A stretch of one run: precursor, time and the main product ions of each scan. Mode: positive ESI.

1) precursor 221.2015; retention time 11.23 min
204.0916:6 203.1864:100 193.2367:12 179.1640:19 165.1630:11 163.1345:11 162.0822:5 161.1627:22 159.1622:8 147.1881:4

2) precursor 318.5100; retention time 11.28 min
315.3187:23 287.2951:28 285.1923:32 277.3087:18 270.7004:40 254.2344:30 218.2134:39 191.1514:100 125.1351:41 99.1386:28

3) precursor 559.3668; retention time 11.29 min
542.3793:25 541.3053:85 523.3386:8 515.2096:11 503.2711:100 501.1297:27 499.2650:17 474.0500:8 429.2471:9 371.1151:9

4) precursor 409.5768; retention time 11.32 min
391.3764:14 110.1108:2 109.1018:100

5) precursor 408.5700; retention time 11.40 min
348.2583:3 109.1021:100 108.0959:53 107.0931:2

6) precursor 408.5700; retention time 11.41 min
391.2398:6 390.4373:20 377.4257:4 349.3566:2 295.0191:2 109.0972:100 108.1003:48

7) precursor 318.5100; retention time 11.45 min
301.2601:100 300.2365:45 284.3008:17 254.3158:12 236.7361:18 233.2794:13 165.1660:14 157.1313:36 101.1394:10

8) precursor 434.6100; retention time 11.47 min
134.1339:100 133.1277:3

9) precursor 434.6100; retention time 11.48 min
417.2701:12 399.4013:3 377.2655:3 375.1856:3 322.9583:3 135.1698:4 134.1226:100 133.1206:2

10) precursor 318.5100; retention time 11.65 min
301.2675:42 300.2944:17 262.3214:7 260.1948:7 258.1716:12 175.1640:12 138.1630:15 99.0153:33 95.1261:100 78.0855:7

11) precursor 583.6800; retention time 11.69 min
566.3949:35 565.4440:67 547.2293:87 540.3641:18 539.2571:23 525.3748:100 524.4038:23 523.1782:57 509.2731:20 355.2460:18

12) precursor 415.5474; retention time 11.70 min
115.1116:100

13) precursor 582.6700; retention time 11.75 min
573.8535:21 565.4461:97 564.4164:80 547.3770:47 546.5787:31 526.1809:30 524.6109:100 523.3156:27 522.2839:70 497.0587:43

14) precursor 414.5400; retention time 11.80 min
115.0764:100

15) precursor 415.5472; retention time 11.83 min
116.0331:6 115.0932:100

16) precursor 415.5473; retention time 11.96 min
115.0497:100

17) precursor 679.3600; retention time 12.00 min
662.5704:100 661.5979:64 621.4373:19 619.2778:15 616.3315:10 605.5219:11 591.3647:8 549.3361:12 435.1336:14 361.1795:9

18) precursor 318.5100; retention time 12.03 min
301.1017:100 300.1315:50 286.2349:13 258.2255:12 243.1646:14 169.1171:14 157.0443:48 137.0328:23 113.0816:16 97.1286:27

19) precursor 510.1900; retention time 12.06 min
510.1885:15 454.1269:12 453.1224:2 398.0637:2 313.0945:3 239.0764:77 238.0804:35 237.0798:100 224.0557:11 223.0524:15

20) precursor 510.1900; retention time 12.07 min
461.1246:100 454.1458:6 239.0658:12 238.1141:5 237.0867:11

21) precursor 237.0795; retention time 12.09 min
220.2032:7 219.1616:100 209.2183:4 201.1776:7 195.1599:9 191.2151:11 179.1698:20 123.0751:8 105.1426:4 104.1030:19

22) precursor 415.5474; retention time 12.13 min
115.0618:100

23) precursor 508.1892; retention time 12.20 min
490.9472:6 489.9552:2 311.0991:3 237.0800:100 175.9481:2

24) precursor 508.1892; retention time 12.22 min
491.2871:9 490.4015:14 489.4970:3 472.3423:2 464.2794:2 459.1181:100 450.3629:3 448.4537:3 311.1374:2 237.0462:26

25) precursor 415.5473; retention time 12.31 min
398.3397:2 397.2900:4 115.0576:100

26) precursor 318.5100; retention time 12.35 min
301.2458:100 300.2589:21 283.1859:16 274.1937:9 241.2137:7 183.2186:7 169.0167:15 109.1419:8 99.0987:36 95.1071:34

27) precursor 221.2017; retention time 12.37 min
204.1580:9 203.1834:100 193.0714:14 178.9919:18 175.1982:25 163.1719:13 161.1304:24 151.1825:8 123.1159:8 109.1098:15

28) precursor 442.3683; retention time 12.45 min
425.2539:99 424.3192:100 407.2635:14 384.4119:16 383.1329:31 382.1567:26 369.2468:24 357.2013:46 313.2520:23 122.1057:14

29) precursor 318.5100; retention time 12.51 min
301.2374:100 300.3366:31 283.2302:18 258.1217:8 169.1447:16 165.1490:11 157.0098:53 143.1837:10 115.1387:10 99.0547:18

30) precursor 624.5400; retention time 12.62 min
607.5318:29 606.4236:5 467.3698:100 327.2005:51 309.2447:3 283.1581:3 273.2024:11 221.1168:8 177.0346:7 133.0614:5

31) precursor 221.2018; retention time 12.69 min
221.1998:100 204.1181:2 203.1234:21 193.2201:4 179.1862:4 175.1559:5 163.1891:3 161.1107:5 149.1831:2 113.1346:1

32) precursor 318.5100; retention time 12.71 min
301.2046:100 283.2558:8 272.9204:8 236.9036:10 157.0991:44 115.1190:8 101.1151:10 99.0612:24 97.0592:12 95.0942:22

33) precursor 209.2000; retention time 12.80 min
192.2102:11 191.1841:100 182.2266:44 167.1242:40 163.1805:9 153.1373:12 152.1834:24 149.1136:42 139.1197:19 100.1400:16

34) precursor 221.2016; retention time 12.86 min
204.2624:7 203.1740:100 193.1985:6 179.1756:24 175.1369:27 165.0794:12 163.1365:12 147.1837:6 133.1723:6 125.1151:7

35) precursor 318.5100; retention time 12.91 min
301.1547:100 300.1492:10 283.1334:10 259.1345:6 258.1610:6 203.1602:7 157.0983:32 109.1375:8 99.0452:11 97.0676:10

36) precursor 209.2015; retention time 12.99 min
209.2049:100 191.2374:64 182.2007:29 181.1320:5 167.1006:16 163.1921:9 153.0973:7 152.1250:15 151.1447:7 149.1259:20

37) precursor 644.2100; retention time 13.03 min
627.5219:15 609.2658:24 595.2167:100 594.5822:21 447.1301:15 373.1549:23 372.1474:8 371.2300:13 357.0888:6 223.0314:9

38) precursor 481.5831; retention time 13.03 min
182.1124:2 181.1087:100 163.0760:3 121.0874:77 120.0812:10

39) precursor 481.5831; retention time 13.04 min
463.3441:5 420.7534:11 182.1022:3 181.0916:100 121.0514:25 120.0611:4

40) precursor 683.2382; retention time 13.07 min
674.2174:26 666.4353:40 665.4102:100 639.3297:44 627.4820:61 625.2062:69 623.4149:86 622.4702:30 597.7134:26 595.4026:33

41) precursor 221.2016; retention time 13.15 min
221.1993:100 204.1587:3 203.1177:21 193.0766:3 177.1933:2 175.1973:6 163.1435:5 161.1012:3 133.0558:1 125.1509:1

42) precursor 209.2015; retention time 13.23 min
192.2331:14 191.1285:100 182.2295:41 167.1074:45 163.1829:8 152.1262:22 151.1387:9 149.0608:48 139.1643:22 124.1602:12

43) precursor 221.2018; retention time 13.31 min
204.1788:17 203.1082:100 193.1967:23 179.2230:20 175.2014:11 165.0973:12 164.1224:8 163.1700:22 161.0773:16 123.1450:9

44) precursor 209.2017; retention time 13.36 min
192.2224:16 191.0984:100 177.1999:6 173.1336:5 167.2085:36 153.1204:12 151.1707:12 149.1103:49 139.1537:20 124.1671:9

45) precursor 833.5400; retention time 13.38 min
689.4082:68 625.2665:28 581.2049:27 535.4737:37 533.2192:23 489.1583:25 327.2904:63 298.9937:100 283.2273:60 280.9740:50

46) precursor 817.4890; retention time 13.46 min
799.6462:2 575.4982:5 557.4751:28 535.5086:30 282.9942:100 264.9750:3

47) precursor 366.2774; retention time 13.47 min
348.1238:7 229.1721:14 211.1888:27 121.0040:100 89.0151:5

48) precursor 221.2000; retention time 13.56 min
204.2371:9 203.2082:100 193.1564:16 179.1517:16 175.1436:10 165.2013:12 163.1670:26 161.1166:10 111.0700:7 109.1264:9

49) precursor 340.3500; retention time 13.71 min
323.3325:40 322.3780:100 305.3335:19 304.3412:53 283.3344:4 255.3092:4 241.2606:4 226.2685:2 212.2032:2 185.2375:2

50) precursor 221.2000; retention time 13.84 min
204.1775:11 203.1607:100 193.1764:16 179.1590:17 175.1896:19 163.1613:30 161.1669:16 137.1281:9 111.0623:7 109.1432:12

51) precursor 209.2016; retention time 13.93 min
192.1702:19 191.0629:100 166.9734:51 163.1344:12 153.0902:13 152.1781:37 151.1358:9 149.0715:40 139.1556:23 100.1264:13

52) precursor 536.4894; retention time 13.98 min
519.4306:35 518.7420:6 379.2711:100 273.1884:4 239.1149:40 133.0486:4

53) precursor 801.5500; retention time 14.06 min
784.5992:39 783.7015:17 728.4850:8 560.2227:4 219.1629:100 203.1632:6

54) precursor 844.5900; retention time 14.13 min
826.3156:12 788.4209:100 786.7300:8 784.4093:8 772.5402:5 644.2798:6 626.2194:13 612.5190:4 608.4258:4 408.2433:5

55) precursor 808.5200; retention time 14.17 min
808.5161:100 590.3484:9 589.3456:13 588.3433:4 372.1806:5 371.1780:17 370.1749:17 241.1570:5 219.1750:5 152.0072:9

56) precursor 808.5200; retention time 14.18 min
808.5190:100 590.3507:14 589.3867:26 588.4141:10 372.1810:2 371.1901:8 370.1439:9 241.1636:2

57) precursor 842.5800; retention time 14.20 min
825.8258:25 811.1346:70 786.9418:89 765.8884:40 758.0066:100 747.5078:48 588.5569:27 576.4468:53

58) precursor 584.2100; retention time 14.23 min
313.0961:6 312.1000:2 311.0990:5 239.0768:53 238.0807:33 237.0802:100

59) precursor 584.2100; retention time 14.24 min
535.0834:100 373.0750:4 239.0695:10 238.0873:6 237.0979:16

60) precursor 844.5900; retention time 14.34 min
827.5656:50 826.6328:99 825.4921:82 802.5151:48 800.3566:66 788.6040:77 786.3754:52 784.7708:100 758.8669:68 408.3412:77

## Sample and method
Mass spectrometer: LTQ Velos ETD
Run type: pooled QC
Method: LC-MS/MS lipidomics, positive mode
Dataset: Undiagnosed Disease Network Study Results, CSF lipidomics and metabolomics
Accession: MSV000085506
